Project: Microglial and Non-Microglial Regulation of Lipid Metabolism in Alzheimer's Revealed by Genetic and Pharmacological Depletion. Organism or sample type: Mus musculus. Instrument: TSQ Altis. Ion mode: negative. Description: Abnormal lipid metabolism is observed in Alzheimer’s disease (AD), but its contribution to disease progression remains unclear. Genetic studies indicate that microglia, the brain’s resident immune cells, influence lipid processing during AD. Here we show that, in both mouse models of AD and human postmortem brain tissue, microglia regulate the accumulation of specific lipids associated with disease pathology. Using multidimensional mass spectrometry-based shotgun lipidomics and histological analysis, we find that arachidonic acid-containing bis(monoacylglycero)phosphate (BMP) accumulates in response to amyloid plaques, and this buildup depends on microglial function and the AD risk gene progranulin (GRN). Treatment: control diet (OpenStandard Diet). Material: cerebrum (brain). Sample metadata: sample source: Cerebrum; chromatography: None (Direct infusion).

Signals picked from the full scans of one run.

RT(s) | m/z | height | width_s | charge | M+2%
3 | 954.5 | 2.5e4 | 3 | - | -
4 | 865.6 | 2.9e4 | 4 | - | -
4 | 904.4 | 2.7e4 | 6 | - | -
4 | 627.3 | 2.2e4 | 4 | - | -
4 | 636.8 | 1.8e4 | 8 | - | -
5 | 783.9 | 3.0e4 | 5 | - | -
5 | 871.4 | 2.7e4 | 7 | - | -
5 | 670.8 | 2.3e4 | 4 | - | -
5 | 646.3 | 1.6e4 | 3 | - | -
6 | 707.9 | 4.5e4 | 6 | - | -
6 | 810.0 | 1.9e4 | 8 | - | -
6 | 935.8 | 1.6e4 | 4 | - | -
6 | 648.2 | 1.4e4 | 6 | - | -
6 | 643.8 | 3.1e4 | 10 | - | -
6 | 873.7 | 2.9e4 | 6 | - | -
6 | 681.1 | 2.6e4 | 10 | - | -
6 | 673.8 | 2.5e4 | 5 | - | -
6 | 602.2 | 2.1e4 | 5 | - | -
6 | 609.1 | 2.0e4 | 9 | - | -
6 | 917.0 | 1.9e4 | 5 | - | -
6 | 955.5 | 6.4e3 | 4 | - | -
7 | 799.7 | 2.8e4 | 6 | - | -
7 | 712.9 | 2.7e4 | 8 | - | -
7 | 939.5 | 2.6e4 | 3 | - | -
7 | 639.7 | 2.5e4 | 3 | - | -
7 | 623.2 | 2.3e4 | 9 | - | -
7 | 642.9 | 1.9e4 | 2 | - | -
8 | 664.3 | 1.9e4 | 12 | - | -
8 | 706.6 | 1.7e4 | 6 | - | -
9 | 832.9 | 4.5e4 | 9 | - | -
9 | 750.0 | 3.8e4 | 9 | - | -
9 | 998.7 | 2.7e4 | 8 | - | -
9 | 689.3 | 2.6e4 | 5 | - | -
9 | 713.6 | 2.4e4 | 2 | - | -
9 | 685.1 | 2.0e4 | 6 | - | -
10 | 831.8 | 2.8e4 | 6 | - | -
10 | 803.5 | 2.7e4 | 5 | - | -
10 | 670.3 | 2.6e4 | 10 | - | -
10 | 657.7 | 2.3e4 | 6 | - | -
10 | 714.7 | 1.8e4 | 7 | - | -
10 | 665.2 | 4.0e4 | 13 | - | -
10 | 806.0 | 3.3e4 | 7 | - | -
10 | 801.7 | 3.0e4 | 9 | 1 | -
10 | 827.4 | 3.0e4 | 4 | - | -
10 | 675.4 | 1.6e4 | 7 | - | -
10 | 647.1 | 1.6e4 | 7 | - | -
11 | 718.9 | 2.8e4 | 4 | - | -
11 | 612.5 | 2.1e4 | 6 | - | -
11 | 826.9 | 1.9e4 | 11 | - | -
11 | 717.1 | 1.9e4 | 6 | - | -
11 | 975.3 | 1.5e4 | 9 | - | -
12 | 723.6 | 3.6e4 | 18 | - | -
12 | 734.9 | 3.5e4 | 7 | - | -
12 | 820.3 | 3.3e4 | 12 | - | -
12 | 908.9 | 3.0e4 | 10 | - | -
12 | 642.6 | 2.3e4 | 6 | - | -
12 | 996.3 | 1.9e4 | 6 | - | -
12 | 971.4 | 1.7e4 | 5 | - | -
12 | 613.3 | 1.7e4 | 5 | - | -
12 | 916.4 | 1.6e4 | 7 | - | -
13 | 860.6 | 6.0e4 | 7 | - | -
13 | 789.1 | 5.3e4 | 4 | - | -
13 | 659.0 | 3.7e4 | 5 | - | -
13 | 626.5 | 2.9e4 | 10 | - | -
13 | 707.3 | 2.8e4 | 6 | - | -
13 | 872.1 | 2.4e4 | 6 | - | -
13 | 729.2 | 2.3e4 | 7 | - | -
13 | 935.6 | 2.1e4 | 7 | - | -
13 | 718.0 | 2.0e4 | 6 | - | -
13 | 981.8 | 2.0e4 | 6 | - | -
13 | 980.0 | 1.5e4 | 7 | - | -
14 | 670.5 | 3.3e4 | 4 | - | -
14 | 653.1 | 2.9e4 | 9 | - | -
14 | 667.5 | 2.8e4 | 7 | - | -
14 | 680.7 | 2.6e4 | 7 | - | -
14 | 999.5 | 2.2e4 | 10 | - | -
14 | 638.0 | 2.1e4 | 6 | - | -
14 | 960.8 | 2.0e4 | 5 | - | -
14 | 638.8 | 1.8e4 | 12 | - | -
14 | 793.4 | 5.9e4 | 5 | - | -
14 | 931.5 | 4.0e4 | 5 | - | -
14 | 712.2 | 3.9e4 | 6 | - | -
14 | 600.4 | 3.6e4 | 7 | - | -
14 | 671.3 | 3.5e4 | 3 | - | -
14 | 648.8 | 3.2e4 | 11 | - | -
14 | 726.9 | 3.1e4 | 6 | - | -
14 | 928.8 | 2.8e4 | 3 | 1 | -
14 | 798.4 | 2.3e4 | 14 | - | -
14 | 908.1 | 9.0e3 | 9 | - | -
15 | 728.9 | 6.0e4 | 7 | - | -
15 | 651.9 | 4.0e4 | 10 | - | -
15 | 756.4 | 3.9e4 | 7 | - | -
15 | 661.6 | 3.8e4 | 11 | - | -
15 | 781.5 | 3.7e4 | 6 | - | -
15 | 979.2 | 3.5e4 | 6 | - | -
15 | 614.7 | 3.4e4 | 6 | - | -
15 | 975.8 | 3.2e4 | 8 | - | -
15 | 994.1 | 3.2e4 | 3 | - | -
15 | 630.9 | 3.0e4 | 14 | - | -
15 | 639.9 | 2.8e4 | 6 | - | -
16 | 891.0 | 5.5e4 | 4 | - | -
16 | 690.5 | 5.0e4 | 12 | - | -
16 | 701.6 | 4.6e4 | 10 | - | -
16 | 742.1 | 4.6e4 | 14 | - | -
16 | 928.1 | 4.4e4 | 5 | - | -
16 | 673.1 | 3.9e4 | 5 | - | -
16 | 609.7 | 3.8e4 | 10 | - | -
16 | 812.2 | 3.7e4 | 10 | - | -
16 | 665.7 | 3.4e4 | 6 | - | -
16 | 782.6 | 3.0e4 | 8 | - | -
16 | 715.6 | 3.0e4 | 6 | - | -
16 | 977.3 | 3.0e4 | 17 | - | -
16 | 680.0 | 3.0e4 | 6 | - | -
16 | 958.0 | 2.9e4 | 6 | - | -
16 | 942.0 | 2.8e4 | 18 | - | -
16 | 917.0 | 2.7e4 | 6 | - | -
16 | 934.5 | 2.7e4 | 14 | - | -
16 | 623.0 | 2.6e4 | 6 | - | -
16 | 631.4 | 2.3e4 | 7 | - | -
16 | 983.3 | 2.2e4 | 14 | - | -
16 | 959.7 | 1.9e4 | 7 | - | -
17 | 884.1 | 5.3e4 | 8 | - | -
17 | 726.3 | 4.9e4 | 16 | - | -
17 | 845.6 | 4.8e4 | 12 | - | -
17 | 648.0 | 4.7e4 | 22 | - | -
17 | 909.3 | 4.4e4 | 5 | - | -
17 | 924.4 | 4.4e4 | 10 | - | -
17 | 963.7 | 4.3e4 | 16 | - | -
17 | 846.3 | 4.2e4 | 12 | - | -
17 | 874.3 | 4.1e4 | 8 | - | -
17 | 607.3 | 3.7e4 | 9 | - | -
17 | 979.5 | 3.6e4 | 10 | - | -
17 | 829.8 | 3.5e4 | 6 | - | -
17 | 642.1 | 3.3e4 | 10 | - | -
17 | 870.4 | 3.1e4 | 10 | - | -
17 | 938.3 | 3.1e4 | 8 | - | -
17 | 662.2 | 2.4e4 | 6 | - | -
17 | 831.8 | 2.3e4 | 5 | - | -
18 | 880.2 | 4.4e4 | 9 | - | -
18 | 704.7 | 4.3e4 | 10 | - | -
18 | 807.6 | 3.8e4 | 5 | - | -
18 | 671.8 | 3.6e4 | 10 | - | -
18 | 951.7 | 3.5e4 | 3 | - | -
18 | 772.2 | 3.4e4 | 8 | - | -
18 | 847.7 | 3.3e4 | 6 | - | -
18 | 605.6 | 3.3e4 | 10 | - | -
18 | 732.8 | 3.3e4 | 8 | - | -
18 | 903.2 | 3.2e4 | 6 | - | -
18 | 855.0 | 3.1e4 | 5 | - | -
18 | 912.8 | 3.1e4 | 11 | - | -
18 | 863.4 | 3.0e4 | 11 | - | -
18 | 989.6 | 3.0e4 | 17 | - | -
18 | 996.6 | 2.9e4 | 14 | - | -
18 | 801.2 | 2.8e4 | 7 | - | -
18 | 611.1 | 2.5e4 | 3 | - | -
18 | 706.9 | 2.5e4 | 4 | - | -
18 | 779.7 | 5.7e4 | 9 | - | -
18 | 659.4 | 4.9e4 | 3 | - | -
18 | 893.9 | 4.8e4 | 6 | - | -
18 | 692.4 | 4.5e4 | 8 | - | -
18 | 982.3 | 4.3e4 | 2 | - | -
18 | 601.3 | 4.2e4 | 7 | - | -
18 | 913.2 | 4.0e4 | 6 | - | -
18 | 616.6 | 3.8e4 | 9 | - | -
18 | 859.8 | 3.6e4 | 5 | - | -
18 | 953.2 | 3.6e4 | 10 | - | -
18 | 682.1 | 3.5e4 | 13 | - | -
18 | 755.6 | 3.3e4 | 8 | - | -
18 | 716.0 | 2.3e4 | 5 | - | -
18 | 618.7 | 1.8e4 | 13 | - | -
19 | 717.6 | 3.8e4 | 14 | - | -
19 | 674.1 | 3.7e4 | 5 | - | -
19 | 980.5 | 3.6e4 | 12 | - | -
19 | 976.4 | 3.4e4 | 12 | - | -
19 | 940.4 | 3.4e4 | 13 | - | -
19 | 925.3 | 3.3e4 | 8 | - | -
19 | 690.1 | 2.7e4 | 10 | - | -
19 | 932.5 | 2.6e4 | 2 | - | -
19 | 972.4 | 1.5e4 | 6 | - | -
20 | 702.6 | 5.3e4 | 9 | 1 | -
20 | 633.1 | 4.8e4 | 14 | - | -
20 | 636.1 | 4.8e4 | 9 | - | -
20 | 773.7 | 4.7e4 | 16 | - | -
20 | 737.5 | 4.6e4 | 10 | - | -
20 | 967.0 | 4.4e4 | 8 | - | -
20 | 739.4 | 4.0e4 | 10 | - | -
20 | 867.4 | 3.9e4 | 11 | - | -
20 | 785.2 | 3.6e4 | 7 | - | -
20 | 615.1 | 3.5e4 | 4 | - | -
20 | 674.9 | 3.4e4 | 10 | - | -
20 | 716.7 | 3.4e4 | 10 | - | -
20 | 827.2 | 3.3e4 | 13 | - | -
20 | 657.4 | 3.3e4 | 8 | - | -
20 | 961.5 | 3.2e4 | 7 | - | -
20 | 762.9 | 3.1e4 | 6 | - | -
20 | 959.4 | 3.0e4 | 29 | - | -
20 | 978.8 | 2.8e4 | 12 | - | -
20 | 935.7 | 2.8e4 | 9 | - | -
20 | 851.2 | 2.6e4 | 8 | - | -
20 | 982.8 | 2.5e4 | 9 | - | -
20 | 639.4 | 2.3e4 | 5 | - | -
21 | 819.6 | 6.7e4 | 4 | - | -
21 | 813.8 | 5.6e4 | 11 | - | -
21 | 776.2 | 5.6e4 | 10 | - | -
21 | 704.3 | 5.2e4 | 3 | - | -
21 | 906.9 | 5.0e4 | 12 | - | -
21 | 815.9 | 4.9e4 | 3 | - | -
21 | 807.0 | 4.9e4 | 6 | - | -
21 | 734.0 | 4.8e4 | 6 | - | -
21 | 636.5 | 4.5e4 | 6 | - | -
21 | 620.5 | 4.2e4 | 8 | - | -
21 | 810.1 | 3.9e4 | 7 | - | -
21 | 787.1 | 3.8e4 | 6 | - | -
21 | 923.3 | 3.7e4 | 9 | - | -
21 | 929.8 | 3.4e4 | 6 | - | -
21 | 925.8 | 3.3e4 | 4 | - | -
21 | 630.4 | 3.3e4 | 21 | - | -
21 | 911.5 | 3.0e4 | 7 | - | -
21 | 998.6 | 3.0e4 | 3 | - | -
21 | 900.8 | 2.4e4 | 10 | - | -
21 | 993.5 | 2.3e4 | 10 | - | -
22 | 665.6 | 7.1e4 | 14 | - | -
22 | 818.6 | 6.8e4 | 20 | - | -
22 | 821.4 | 5.9e4 | 7 | - | -
22 | 603.8 | 4.9e4 | 13 | - | -
22 | 701.8 | 4.9e4 | 4 | - | -
22 | 747.9 | 4.8e4 | 7 | - | -
22 | 832.3 | 4.8e4 | 9 | - | -
22 | 793.0 | 4.7e4 | 10 | - | -
22 | 802.4 | 4.5e4 | 16 | - | -
22 | 843.6 | 4.5e4 | 22 | - | -
22 | 653.4 | 4.5e4 | 6 | - | -
22 | 643.5 | 4.3e4 | 9 | - | -
22 | 630.0 | 4.2e4 | 12 | - | -
22 | 632.6 | 4.2e4 | 10 | - | -
22 | 898.3 | 4.1e4 | 4 | - | -
22 | 644.4 | 4.0e4 | 6 | - | -
22 | 652.4 | 3.7e4 | 9 | - | -
22 | 785.8 | 3.6e4 | 13 | - | -
22 | 619.0 | 3.5e4 | 6 | - | -
22 | 817.9 | 3.2e4 | 18 | - | -
22 | 624.2 | 3.1e4 | 7 | - | -
22 | 970.7 | 3.0e4 | 11 | 1 | -
22 | 902.8 | 2.9e4 | 6 | - | -
22 | 949.0 | 2.9e4 | 18 | - | -
22 | 950.7 | 2.6e4 | 14 | - | -
22 | 943.1 | 2.2e4 | 5 | - | -
22 | 693.7 | 7.6e4 | 11 | - | -
22 | 659.8 | 5.2e4 | 5 | - | -
22 | 927.6 | 5.1e4 | 13 | 1 | -
22 | 789.2 | 5.1e4 | 9 | - | -
22 | 908.6 | 4.6e4 | 7 | - | -
22 | 892.0 | 4.5e4 | 10 | - | -
22 | 646.3 | 4.3e4 | 14 | - | -
22 | 740.2 | 4.1e4 | 8 | - | -
22 | 635.4 | 4.1e4 | 10 | - | -
22 | 831.3 | 4.0e4 | 5 | - | -
22 | 651.5 | 3.9e4 | 10 | - | -
22 | 841.4 | 3.9e4 | 13 | - | -
22 | 632.2 | 3.7e4 | 12 | - | -
22 | 803.8 | 3.6e4 | 10 | - | -
22 | 956.5 | 3.6e4 | 2 | - | -
22 | 777.6 | 3.5e4 | 12 | - | -
22 | 619.4 | 3.3e4 | 13 | - | -
22 | 829.0 | 3.2e4 | 21 | - | -
23 | 694.7 | 7.0e4 | 16 | - | -
23 | 614.2 | 6.5e4 | 4 | - | -
23 | 887.0 | 6.4e4 | 6 | - | -
23 | 751.7 | 6.0e4 | 14 | - | -
23 | 778.4 | 5.9e4 | 3 | - | -
23 | 850.7 | 5.8e4 | 8 | - | -
23 | 719.8 | 5.6e4 | 5 | - | -
23 | 691.4 | 5.2e4 | 8 | - | -
23 | 888.8 | 4.6e4 | 6 | - | -
23 | 674.4 | 4.5e4 | 12 | - | -
23 | 707.7 | 4.5e4 | 7 | - | -
23 | 759.2 | 4.4e4 | 12 | - | -
23 | 683.9 | 4.2e4 | 10 | - | -
23 | 905.7 | 4.2e4 | 23 | - | -
23 | 725.4 | 3.5e4 | 8 | - | -
23 | 955.5 | 3.2e4 | 14 | - | -
23 | 974.5 | 3.2e4 | 14 | - | -
23 | 988.4 | 3.1e4 | 10 | - | -
24 | 711.3 | 8.4e4 | 6 | - | -
24 | 775.2 | 6.6e4 | 4 | - | -
24 | 881.3 | 4.1e4 | 17 | - | -
24 | 713.8 | 3.9e4 | 6 | - | -
24 | 923.7 | 3.9e4 | 11 | - | -
24 | 975.5 | 3.7e4 | 5 | - | -
24 | 991.9 | 2.9e4 | 18 | - | -
24 | 981.8 | 2.9e4 | 10 | - | -
25 | 716.4 | 5.7e4 | 12 | - | -
25 | 793.8 | 5.4e4 | 10 | - | -
25 | 758.0 | 4.8e4 | 15 | - | -
25 | 938.0 | 4.5e4 | 6 | 1 | -
25 | 961.9 | 4.1e4 | 4 | - | -
25 | 664.6 | 4.0e4 | 10 | - | -
25 | 631.7 | 4.0e4 | 14 | - | -
25 | 625.0 | 3.5e4 | 7 | - | -
25 | 997.4 | 3.1e4 | 5 | - | -
25 | 947.7 | 2.8e4 | 13 | - | -
26 | 748.5 | 6.9e4 | 25 | - | -
26 | 735.6 | 6.3e4 | 10 | - | -
26 | 807.9 | 4.9e4 | 8 | - | -
26 | 864.4 | 4.3e4 | 3 | - | -
26 | 829.8 | 2.9e4 | 8 | - | -
26 | 878.5 | 7.9e4 | 12 | - | -
26 | 729.6 | 7.4e4 | 9 | - | -
26 | 714.9 | 6.5e4 | 14 | - | -
26 | 746.2 | 6.5e4 | 6 | - | -
26 | 731.7 | 6.2e4 | 14 | - | -
26 | 730.3 | 5.9e4 | 38 | - | -
26 | 983.4 | 5.6e4 | 5 | 1 | -
26 | 830.5 | 5.5e4 | 14 | - | -
26 | 675.8 | 5.1e4 | 6 | - | -
26 | 967.5 | 5.0e4 | 9 | 1 | -
26 | 712.0 | 5.0e4 | 14 | - | -
26 | 680.4 | 4.9e4 | 6 | - | -
26 | 932.4 | 4.6e4 | 16 | - | -
26 | 874.3 | 4.5e4 | 10 | - | -
26 | 979.5 | 4.4e4 | 10 | - | -
26 | 940.8 | 4.4e4 | 26 | - | -
26 | 718.9 | 4.3e4 | 12 | - | -
26 | 663.8 | 4.3e4 | 13 | - | -
26 | 847.4 | 4.1e4 | 24 | - | -
26 | 611.6 | 4.0e4 | 14 | - | -
26 | 973.2 | 4.0e4 | 6 | - | -
26 | 895.1 | 4.0e4 | 9 | - | -
26 | 683.1 | 3.9e4 | 12 | - | -
26 | 697.0 | 3.5e4 | 5 | - | -
26 | 992.4 | 3.1e4 | 6 | 1 | -
26 | 929.3 | 2.7e4 | 15 | - | -
26 | 634.4 | 2.3e4 | 9 | - | -
27 | 624.8 | 6.7e4 | 24 | - | -
27 | 693.2 | 6.4e4 | 14 | - | -
27 | 656.9 | 6.4e4 | 14 | - | -
27 | 689.2 | 5.8e4 | 11 | - | -
27 | 699.4 | 5.7e4 | 7 | - | -
27 | 702.1 | 5.7e4 | 7 | - | -
27 | 647.6 | 5.6e4 | 10 | - | -
27 | 723.1 | 5.6e4 | 11 | - | -
27 | 764.9 | 5.6e4 | 6 | - | -
27 | 688.4 | 5.1e4 | 20 | - | -
27 | 784.1 | 5.0e4 | 9 | - | -
27 | 665.0 | 4.8e4 | 7 | - | -
27 | 714.1 | 4.5e4 | 5 | - | -
27 | 622.7 | 4.4e4 | 17 | - | -
27 | 728.1 | 4.3e4 | 7 | - | -
27 | 661.0 | 4.1e4 | 9 | - | -
27 | 909.7 | 4.0e4 | 8 | - | -
27 | 651.0 | 3.8e4 | 9 | - | -
27 | 800.8 | 3.6e4 | 5 | - | -
27 | 938.6 | 3.5e4 | 20 | - | -
27 | 946.6 | 3.4e4 | 10 | - | -
27 | 856.8 | 3.3e4 | 4 | - | -
27 | 958.8 | 3.0e4 | 9 | - | -
27 | 988.9 | 2.8e4 | 10 | - | -
27 | 953.8 | 2.3e4 | 12 | - | -
28 | 707.9 | 8.8e4 | 10 | - | -
28 | 805.6 | 7.4e4 | 10 | - | -
28 | 602.7 | 6.3e4 | 18 | - | -
28 | 826.4 | 5.4e4 | 6 | - | -
28 | 758.4 | 5.4e4 | 14 | - | -
28 | 615.3 | 5.3e4 | 10 | - | -
28 | 825.7 | 5.0e4 | 35 | - | -
28 | 636.8 | 4.8e4 | 11 | - | -
28 | 620.9 | 4.7e4 | 16 | - | -
28 | 803.2 | 4.6e4 | 14 | - | -
28 | 681.9 | 4.6e4 | 11 | - | -
28 | 695.6 | 4.6e4 | 11 | - | -
28 | 771.9 | 4.2e4 | 8 | - | -
28 | 729.2 | 4.1e4 | 9 | - | -
28 | 778.0 | 4.0e4 | 4 | - | -
28 | 871.4 | 3.8e4 | 12 | - | -
28 | 842.2 | 3.7e4 | 15 | - | -
28 | 954.1 | 1.6e4 | 11 | - | -
29 | 726.7 | 7.6e4 | 4 | - | -
29 | 753.7 | 7.1e4 | 7 | - | -
29 | 878.8 | 6.8e4 | 6 | - | -
29 | 657.8 | 6.4e4 | 12 | - | -
29 | 600.7 | 5.6e4 | 14 | - | -
29 | 918.1 | 5.1e4 | 10 | - | -
29 | 698.2 | 4.6e4 | 4 | - | -
29 | 892.5 | 4.1e4 | 14 | - | -
29 | 634.9 | 4.0e4 | 14 | - | -
29 | 994.4 | 3.7e4 | 10 | - | -
29 | 889.1 | 3.0e4 | 6 | - | -
29 | 999.5 | 2.8e4 | 4 | - | -
29 | 906.3 | 2.7e4 | 9 | - | -
29 | 957.1 | 2.7e4 | 8 | - | -
30 | 819.1 | 5.2e4 | 18 | - | -
30 | 764.6 | 5.1e4 | 16 | - | -
30 | 882.7 | 4.9e4 | 6 | - | -
30 | 703.6 | 4.7e4 | 13 | - | -
30 | 625.6 | 4.4e4 | 8 | - | -
30 | 629.5 | 4.1e4 | 15 | - | -
30 | 800.4 | 2.9e4 | 7 | - | -
30 | 951.1 | 2.1e4 | 7 | - | -
30 | 934.4 | 5.8e4 | 11 | - | -
30 | 894.4 | 5.6e4 | 6 | - | -
